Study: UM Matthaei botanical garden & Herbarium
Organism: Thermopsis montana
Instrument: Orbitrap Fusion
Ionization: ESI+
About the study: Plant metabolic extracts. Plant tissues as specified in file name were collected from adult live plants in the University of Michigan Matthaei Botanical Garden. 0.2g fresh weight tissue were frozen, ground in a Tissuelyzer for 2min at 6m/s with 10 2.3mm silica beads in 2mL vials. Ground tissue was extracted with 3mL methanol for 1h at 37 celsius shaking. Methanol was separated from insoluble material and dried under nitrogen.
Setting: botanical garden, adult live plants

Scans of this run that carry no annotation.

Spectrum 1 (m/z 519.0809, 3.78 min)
207.0328:21
225.0436:21
235.0274:39
253.0384:100
255.0172:53
271.0485:47
279.0173:28
295.0495:26
297.0280:54
315.0390:58
339.0388:37
367.0857:21
395.0777:24
397.0601:27
413.0885:30
415.0717:22
439.0682:24
457.0784:23

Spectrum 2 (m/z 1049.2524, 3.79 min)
203.0522:2
271.0598:3
293.0413:12
335.9937:1
347.0939:6
455.0955:3
479.0931:2
497.1055:4
509.1047:2
527.1135:3
563.1075:1
581.1259:5
599.1369:20
610.5347:1
617.1476:100
746.3323:2
931.3449:1

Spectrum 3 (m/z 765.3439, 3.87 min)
95.0861:2
113.0602:2
123.0808:1
135.1171:1
144.0807:42
149.0957:3
161.1327:2
163.1113:2
171.0910:1
173.1074:1
189.1278:3
207.1378:23
217.0971:100
225.1483:4

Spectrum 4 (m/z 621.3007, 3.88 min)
144.0807:22
217.0970:63
312.0854:1
323.1389:3
459.1548:100

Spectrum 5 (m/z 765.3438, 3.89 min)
95.0859:2
113.0601:2
123.0806:1
135.1169:1
144.0808:43
149.0961:2
161.1323:2
163.1116:2
171.0919:1
173.1077:1
189.1274:2
207.1378:23
217.0971:100
225.1486:3

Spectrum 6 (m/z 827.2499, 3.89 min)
144.0808:32
191.1182:2
217.0972:54
287.0549:100
321.0765:2
423.1081:4
441.1185:7
443.0462:2
449.1063:19
670.4389:2
746.3677:2

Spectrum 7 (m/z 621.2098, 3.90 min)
144.0807:4
217.0971:11
312.0865:2
323.1386:5
459.1548:100
621.2075:18

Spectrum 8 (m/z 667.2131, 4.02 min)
160.0391:2
191.1174:4
192.0662:2
194.0811:9
203.0817:7
205.0966:5
222.0999:3
235.1071:10
236.1148:2
237.1233:24
269.0441:3
271.0598:10
299.0549:2
333.1437:2
462.1167:3
473.1326:3
505.1606:100
667.2112:10

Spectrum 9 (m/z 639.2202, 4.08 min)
137.0232:1
182.8590:1
191.1189:1
264.8575:1
271.0616:1
311.1390:3
312.0858:5
315.0862:27
323.1372:1
339.2186:4
341.1493:74
388.1256:1
438.1666:1
459.1547:40
477.1653:100
639.2143:10

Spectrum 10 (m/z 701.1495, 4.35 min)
137.0232:4
268.0817:1
271.0600:3
272.0630:2
403.0808:22
429.0598:2
457.2070:3
521.0828:1
538.1348:2
539.0952:100

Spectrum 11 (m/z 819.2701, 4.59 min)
107.0492:4
133.1013:1
137.0962:10
143.0853:2
145.1015:1
147.0802:4
161.0960:34
165.0909:49
173.0440:2
179.1064:2
189.0907:8
197.1172:2
207.1015:30
225.1124:6
271.0598:100
369.1533:6
387.1643:5
433.1119:12

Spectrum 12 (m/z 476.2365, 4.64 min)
191.1178:12
192.1212:7
285.1231:18
286.1263:23
308.0634:7
326.0739:5
337.0701:5
338.0737:24
355.0807:5
356.0844:21
368.0832:2
380.0842:8
392.0844:5
422.0949:8
430.1480:4
440.1056:10
458.1159:26
476.2366:100

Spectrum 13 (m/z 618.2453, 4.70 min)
116.0709:11
137.0596:2
177.0201:1
191.1178:68
195.0289:2
295.0606:1
296.1387:2
313.0703:100
428.1337:37
503.1811:14

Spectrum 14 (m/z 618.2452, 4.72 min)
116.0708:11
137.0597:2
177.0204:2
191.1177:74
195.0291:2
287.0545:1
313.0703:100
428.1338:37
503.1806:14
618.2405:3

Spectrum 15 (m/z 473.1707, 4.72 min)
160.0756:3
191.1178:100
283.0599:17

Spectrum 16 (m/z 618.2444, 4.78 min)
116.0708:10
137.0597:2
152.0705:2
177.0181:2
191.1178:100
195.0287:3
287.0544:2
295.0601:2
311.0547:11
312.0591:2
313.0704:95
428.1333:23
503.1806:16

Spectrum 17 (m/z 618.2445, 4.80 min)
116.0709:11
137.0598:3
152.0706:3
170.0807:1
191.1178:100
192.1215:2
195.0291:3
269.0796:2
270.0832:1
287.0548:9
295.0592:3
311.0543:15
312.0578:3
313.0703:88
428.1334:25
489.3366:1
503.1808:14
545.7087:1

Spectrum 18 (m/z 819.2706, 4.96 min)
137.0961:19
161.0960:39
165.0911:54
207.1016:15
271.0600:66
337.0699:33
355.0811:53
379.0811:35
391.0809:18
403.0808:23
421.0916:100
439.1025:22
457.1135:58
475.1236:28
481.1122:15
523.1227:47
541.1357:15
681.2180:21

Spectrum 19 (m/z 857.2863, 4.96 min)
165.0909:14
215.1067:45
217.1220:16
245.1172:27
263.1273:10
325.0704:33
337.0704:40
355.0809:61
379.0809:52
391.0797:15
403.0808:21
409.0910:30
421.0915:48
439.1027:39
457.1129:100
475.1236:16
481.1127:13
523.1233:20

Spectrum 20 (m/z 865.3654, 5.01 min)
192.0661:1
194.0819:1
235.1068:3
237.1233:6
245.1646:1
271.0597:4
315.0853:5
315.2072:1
316.0886:5
317.0923:2
343.2014:73
361.2120:100
473.1359:2
505.1603:64
539.0994:2
540.1027:1
541.1033:5
746.3231:1

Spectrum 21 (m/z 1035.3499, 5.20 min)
145.0285:10
177.0545:100
203.1068:9
229.1234:6
247.1328:17
313.0697:16
325.0697:6
337.0706:19
339.1065:9
355.0810:14
379.0802:9
421.0927:9
439.1010:8
457.1137:16
513.1169:18
531.1265:12
633.1574:12
651.1696:29

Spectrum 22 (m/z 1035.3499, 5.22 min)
145.0282:10
177.0545:100
203.1067:9
229.1225:6
247.1326:18
313.0704:15
325.0702:7
337.0703:18
339.1074:11
355.0807:12
379.0806:8
421.0912:10
439.1014:8
457.1135:16
513.1186:20
531.1289:14
633.1594:11
651.1708:32

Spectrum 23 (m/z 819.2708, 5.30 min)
107.0494:3
109.0284:1
137.0960:10
147.0804:4
161.0960:24
163.1117:1
165.0909:48
173.0445:2
179.1064:3
189.0907:7
197.1172:3
207.1015:40
225.1119:10
271.0598:100
285.0754:6
369.1541:8
387.1644:8
433.1132:1

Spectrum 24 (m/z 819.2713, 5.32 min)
99.0446:1
107.0493:2
127.0393:2
137.0959:7
145.1014:1
147.0804:3
161.0960:24
165.0909:50
173.0445:2
179.1066:2
189.0904:6
197.1173:3
207.1015:37
225.1121:11
271.0598:100
285.0754:3
369.1531:8
387.1646:8

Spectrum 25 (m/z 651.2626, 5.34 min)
83.0768:2
121.1012:4
184.8152:2
191.1178:5
265.1048:3
285.0756:77
299.0529:3
367.1355:4
409.1468:22
427.1571:31
570.7229:2
651.2618:100

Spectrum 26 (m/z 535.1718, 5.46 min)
58.0659:9
88.0581:3
191.1180:11
203.1189:4
223.1075:4
251.1385:4
285.0750:4
286.0790:3
287.0547:93
287.0847:6
417.2375:3
503.1494:8
535.1727:100

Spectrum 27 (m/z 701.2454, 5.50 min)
53.9614:3
66.9367:3
191.1184:4
270.0518:4
271.0594:12
315.0862:100
374.6794:4
539.0977:28

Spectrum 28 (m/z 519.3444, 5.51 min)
82.9405:1
191.1178:9
204.0391:2
271.0600:79
299.0613:2
330.6785:2
336.1829:3
423.3049:5
433.1156:3
441.3110:97
459.3226:17
465.3088:2
483.3251:7
487.1524:6
501.3318:100
519.3466:67

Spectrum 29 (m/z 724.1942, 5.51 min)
123.8520:7
134.0567:6
158.0810:7
191.1181:7
305.1283:9
347.2213:10
407.0423:8
450.0208:12
577.1246:13
588.1716:9
724.1888:100

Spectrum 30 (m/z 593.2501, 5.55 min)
58.0659:100
108.0810:5
191.1175:1
255.0640:2
287.0553:2
392.0738:2
424.1023:5
460.1028:11
487.1507:4
501.2962:1
519.1761:95
531.3421:2
549.3574:2
561.2287:3
575.2508:1
575.3322:4
576.3187:2
593.2493:78

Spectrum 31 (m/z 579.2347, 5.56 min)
53.9294:5
180.1715:7
191.1176:12
271.0598:29
287.0531:8
430.0916:21
455.1235:22
462.1184:86
491.2739:7
505.1604:82
507.1212:8
579.2343:100

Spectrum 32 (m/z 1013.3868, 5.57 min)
127.0390:16
337.0708:38
355.0807:68
379.0811:50
391.0811:14
403.0807:32
421.0914:100
439.1024:21
457.1122:60
475.1230:52
481.1129:35
499.1232:13
505.1139:14
523.1243:73
541.1334:16
709.1700:20
727.1910:18
745.1978:35

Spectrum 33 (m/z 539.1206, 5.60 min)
100.8581:5
100.9350:4
109.1018:5
191.1175:6
235.1045:5
245.1648:100
271.0594:22
291.0627:56
349.1164:33
389.0643:8
403.0800:24
453.1163:10
493.0965:5
495.1261:68
521.0863:34

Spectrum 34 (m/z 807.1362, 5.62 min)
121.8459:5
250.2851:6
287.0541:16
439.2747:6
789.1241:18
807.1309:100

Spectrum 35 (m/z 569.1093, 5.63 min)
88.9307:1
96.9433:1
141.8609:1
182.9963:1
191.1181:2
219.1868:1
271.0594:4
283.0605:2
287.0555:2
336.1501:2
336.1833:2
393.4598:2
417.2390:1
551.0994:11
569.1078:100

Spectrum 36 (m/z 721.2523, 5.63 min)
62.0363:2
189.1021:14
191.1183:2
263.1021:2
269.0442:5
287.0531:2
321.1238:3
429.1442:4
457.1393:100
458.1441:4
689.2239:85
707.2313:2
721.2437:3

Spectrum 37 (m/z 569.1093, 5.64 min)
93.9895:3
191.1177:10
271.0614:5
287.0558:6
407.1927:5
536.2894:4
537.0910:4
551.0941:11
569.1073:100

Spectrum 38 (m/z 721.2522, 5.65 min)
83.9078:1
186.1502:1
189.1019:15
191.1195:2
199.2119:1
269.0435:4
281.3369:1
287.0538:1
298.0711:2
321.1230:5
380.4132:1
429.1439:5
457.1392:100
458.1476:4
459.1527:1
689.2235:85
707.2347:2
721.2419:2

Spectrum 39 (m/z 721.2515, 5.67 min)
189.1022:13
269.0454:4
321.1233:4
356.7269:2
429.1458:3
457.1392:100
480.1563:2
495.0169:2
541.0150:3
689.1129:5
689.2238:61

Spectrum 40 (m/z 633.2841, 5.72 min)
85.0288:1
96.0811:2
98.0968:100
109.0289:1
127.0390:6
145.0497:2
191.1542:1
223.1482:8
237.1636:2
269.1534:9
271.1668:1
281.1533:4
287.0542:1
299.1645:2
309.1485:2
527.1801:5
559.2070:71
633.2803:76

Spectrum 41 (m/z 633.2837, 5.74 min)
96.0812:2
98.0968:100
127.0391:3
136.1121:1
148.1115:1
191.1540:2
223.1471:3
269.1537:5
299.1666:1
309.1466:1
478.9531:1
507.7929:1
514.0261:1
527.1812:6
559.2068:78
601.2549:1
613.9115:1
633.2800:96

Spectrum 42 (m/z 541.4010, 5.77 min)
93.9320:1
98.0972:1
191.1178:2
228.0873:2
245.1647:100
273.1851:2
278.2361:1
301.0697:1
347.2219:2
405.0955:1
426.2614:25
541.4001:6

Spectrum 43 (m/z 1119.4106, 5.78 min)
165.0909:14
217.1218:17
245.1174:22
337.0704:27
355.0811:66
379.0804:35
403.0813:29
421.0912:100
439.1014:41
457.1121:17
487.1024:13
505.1132:21
523.1252:16
683.2121:32
701.2240:30
719.2315:47
767.2349:19
785.2445:21

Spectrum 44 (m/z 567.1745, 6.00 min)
184.0370:5
191.1186:1
200.0677:1
203.8402:1
216.0635:1
227.0831:1
256.0952:1
285.0756:5
333.0613:4
341.1910:1
466.1151:3
467.1168:1
494.1084:13
495.1152:10
510.1051:3
539.1774:10
556.1744:1
567.1748:100

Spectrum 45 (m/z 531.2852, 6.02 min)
50.0475:1
58.0659:5
124.1253:1
135.0807:2
173.0956:5
191.1063:76
203.1176:4
229.1326:3
234.1259:1
247.1440:20
285.0738:1
301.0704:8
341.1856:77
368.0609:1
381.2170:37
384.2145:4
387.9392:1
531.2838:100

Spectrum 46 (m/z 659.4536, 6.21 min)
65.0050:1
90.0152:1
104.0289:2
190.8306:2
191.1178:25
313.2264:3
353.1366:2
365.3101:2
451.3315:25
469.3442:9
517.3175:9
539.4043:2
633.2134:2
641.4427:14
659.4530:100

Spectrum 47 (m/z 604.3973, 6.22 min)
107.1307:1
118.9482:1
136.0619:6
177.0321:2
191.1177:13
212.1503:1
230.8779:1
232.9683:1
300.0570:1
451.3325:5
469.3420:21
604.3965:100

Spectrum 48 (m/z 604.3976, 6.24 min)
83.0620:1
87.9712:1
88.0683:1
136.0617:7
177.0323:1
191.1176:13
195.0383:1
343.1978:1
345.2162:1
371.4304:1
451.3283:4
469.3423:20
481.0834:2
563.2591:2
572.2629:2
580.0742:1
602.3224:1
604.3964:100

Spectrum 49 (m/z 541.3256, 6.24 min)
159.9950:2
169.8271:3
172.8920:2
204.2401:2
245.1652:6
274.1779:12
336.1998:5
336.2332:4
383.1956:6
401.1498:4
401.2039:73
441.2358:10
541.3251:100

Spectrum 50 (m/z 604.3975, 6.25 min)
136.0617:7
191.1176:12
252.0329:1
252.7287:1
354.7543:1
451.3312:4
469.3419:17
481.0850:4
563.2618:2
572.2650:3
583.7698:2
604.3967:100

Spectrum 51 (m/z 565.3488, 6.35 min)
95.0859:2
225.0859:1
237.0867:85
269.1130:20
336.2217:1
379.1886:1
391.1872:1
508.1624:1
533.3179:1
535.3311:1
565.3483:100

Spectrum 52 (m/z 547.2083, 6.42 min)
89.0603:2
137.0234:3
191.1177:19
228.1010:2
248.1284:2
312.0870:3
327.1342:5
336.1875:3
336.2214:3
336.2552:2
364.1169:6
411.1898:8
449.3192:3
467.3254:3
473.1338:7
490.1372:28
491.1422:10
547.2070:100

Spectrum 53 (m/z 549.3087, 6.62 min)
60.9643:1
81.9922:1
88.9950:1
91.9956:1
137.0600:2
137.9304:1
148.0758:2
191.1178:45
285.0394:3
336.2112:2
336.2435:2
336.2767:2
419.7108:1
451.3322:16
469.3443:4
517.1229:2
549.3090:100

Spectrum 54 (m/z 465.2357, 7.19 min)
191.1179:13
205.0840:2
213.0995:3
267.1466:100
275.1248:2
285.1573:4
303.0501:2
308.1738:3
339.2056:1
367.2377:11
391.1628:5
447.3018:3
465.2361:47

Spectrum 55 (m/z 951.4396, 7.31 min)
119.9184:2
137.8813:3
205.9980:3
365.1042:3
427.0858:3
503.9417:3
509.1458:6
520.6433:3
527.1585:100
747.6015:6
772.6277:3
789.3879:19
951.4380:66

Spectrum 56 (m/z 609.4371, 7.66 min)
515.2410:1
531.2388:6
541.2277:1
549.2497:1
550.2567:1
559.2336:3
577.2441:1
591.2597:13
609.4361:100

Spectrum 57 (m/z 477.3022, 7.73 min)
59.0498:1
131.1065:1
177.0882:58
193.1191:1
207.0987:100
223.1297:3
253.1404:27
283.1511:40
301.1616:3
329.1928:22
369.2231:1

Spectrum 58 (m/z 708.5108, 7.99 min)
57.0707:2
184.0733:1
383.1415:2
439.2025:12
495.2658:91
497.2711:2
551.3284:100
607.3909:87
609.3911:1
663.4537:59

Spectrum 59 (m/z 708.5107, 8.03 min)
57.0707:2
439.2027:12
495.2658:92
497.2694:1
551.3285:100
553.3372:1
607.3908:90
609.3947:1
663.4531:60
708.5121:3

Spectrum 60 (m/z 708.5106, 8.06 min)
57.0706:2
89.0601:1
383.1433:1
439.2027:12
495.2657:92
496.2641:1
551.3284:100
607.3906:93
607.4924:2
609.3923:1
663.4527:59
665.4557:1
708.5062:4

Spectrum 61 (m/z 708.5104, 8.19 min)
57.0706:2
184.0732:2
383.1400:1
439.2032:12
495.2654:89
496.2676:1
497.2719:1
551.3283:100
552.3325:1
553.3344:1
607.3906:88
663.4528:60
665.4553:1
708.5114:3

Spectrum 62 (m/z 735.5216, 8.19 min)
59.0500:5
131.1066:6
177.0883:81
179.1037:2
184.0732:6
193.1196:72
207.0989:23
209.1504:3
223.1301:100
239.1611:7
251.1256:2
253.1405:26
267.1562:3
269.1717:16
297.1657:2
309.2031:2
339.2140:3
369.2234:1

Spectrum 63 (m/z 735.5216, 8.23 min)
59.0499:4
131.1067:5
177.0883:78
179.1039:2
184.0732:10
193.1196:71
207.0988:22
209.1510:3
223.1300:100
239.1614:7
251.1251:2
253.1405:19
267.1560:3
269.1718:12
293.1707:2
309.2029:2
339.2134:3
369.2251:2

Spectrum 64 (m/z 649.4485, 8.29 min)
59.0499:4
131.1067:5
177.0882:96
193.1196:36
207.0988:52
223.1301:100
251.1252:2
253.1405:67
267.1557:1
269.1719:9
283.1513:4
293.1710:1
297.1668:3
299.1824:10
339.2133:2
369.2250:4

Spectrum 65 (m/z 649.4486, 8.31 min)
59.0499:4
75.0448:1
131.1070:5
177.0883:95
179.1046:1
193.1196:35
207.0988:49
223.1301:100
251.1259:2
253.1405:61
267.1557:1
269.1719:8
283.1507:4
297.1672:2
299.1826:9
307.1868:1
339.2133:2
369.2238:5

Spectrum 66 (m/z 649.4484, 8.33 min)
59.0499:4
131.1068:4
177.0882:100
193.1196:36
207.0988:52
223.1301:95
239.1617:1
251.1247:3
253.1405:57
267.1565:2
269.1718:7
283.1508:3
293.1693:1
297.1673:2
299.1827:6
339.2136:2
369.2241:5
383.2390:1

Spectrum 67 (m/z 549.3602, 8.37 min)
59.0497:3
131.1069:4
163.0726:30
177.0883:96
179.1039:11
193.1196:11
207.0989:100
209.1144:11
223.1301:46
239.1249:24
251.1238:4
253.1405:75
255.1570:3
269.1356:16
283.1515:12
315.1772:11
325.1973:4
369.2234:5

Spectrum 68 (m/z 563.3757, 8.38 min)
59.0499:2
131.1067:4
177.0882:100
193.1199:10
207.0988:95
223.1300:48
251.1242:2
253.1405:70
269.1720:1
283.1511:24
297.1657:1
299.1823:5
329.1930:14
339.2138:1
369.2236:4

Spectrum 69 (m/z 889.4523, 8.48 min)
268.9500:3
313.2735:12
314.9558:5
335.1664:100
337.2723:4
353.1785:4
370.9820:3
376.1940:8
415.1332:4
465.1686:6
471.1588:40
489.1685:5
507.1794:3
512.1846:3
575.5023:18
647.4323:7
727.3967:6
746.3720:3

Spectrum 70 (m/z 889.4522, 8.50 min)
95.0860:3
310.9615:5
313.2723:13
314.9563:4
335.1665:100
336.2843:4
337.2736:4
353.1774:10
376.1914:7
415.1314:4
465.1724:4
469.1440:3
471.1589:41
575.5029:24
647.4366:7
670.4294:5
727.3989:8
746.3709:4
